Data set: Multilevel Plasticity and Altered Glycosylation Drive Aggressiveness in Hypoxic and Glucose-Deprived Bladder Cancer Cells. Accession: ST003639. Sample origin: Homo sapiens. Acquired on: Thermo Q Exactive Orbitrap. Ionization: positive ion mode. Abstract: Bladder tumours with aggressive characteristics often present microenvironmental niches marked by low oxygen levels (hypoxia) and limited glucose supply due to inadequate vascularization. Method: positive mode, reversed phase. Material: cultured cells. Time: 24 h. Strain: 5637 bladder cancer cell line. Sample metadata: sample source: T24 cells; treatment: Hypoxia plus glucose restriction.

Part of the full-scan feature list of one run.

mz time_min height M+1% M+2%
617.947 2.02 1.6e5 - -
155.003 2.02 1.5e5 - -
185.118 2.02 1.2e5 - -
705.938 2.02 1.0e5 - -
300.201 2.02 9.6e4 - -
113.971 2.04 3.3e5 - -
90.009 2.04 3.3e5 - -
109.023 2.04 3.1e5 - -
149.096 2.04 2.4e5 - -
214.040 2.04 1.6e5 - -
105.070 2.04 1.5e5 - -
148.112 2.04 1.3e5 - -
98.518 2.04 1.1e5 - -
206.117 2.04 1.0e5 - -
120.031 2.04 9.9e4 - -
131.086 2.04 9.2e4 - -
163.051 2.04 5.9e4 - -
706.082 2.06 1.3e5 - -
143.048 2.06 1.2e5 - -
127.047 2.06 9.9e4 - -
107.073 2.06 8.2e4 - -
121.101 2.08 2.5e5 - -
123.055 2.08 7.7e4 - -
74.069 2.08 7.7e4 - -
180.102 2.10 1.6e5 - -
162.949 2.10 1.1e5 - -
130.150 2.10 6.6e4 - -
344.228 2.12 1.9e5 - -
150.128 2.12 1.9e5 - -
108.001 2.12 6.3e4 - -
90.009 2.14 2.7e5 - -
103.017 2.14 1.1e5 - -
246.170 2.14 9.9e4 - -
224.927 2.14 6.8e4 - -
107.050 2.14 6.3e4 - -
140.951 2.16 2.6e5 - -
190.944 2.16 1.5e5 - -
162.100 2.16 8.3e4 - -
149.953 2.16 7.4e4 - -
117.960 2.16 6.5e4 - -
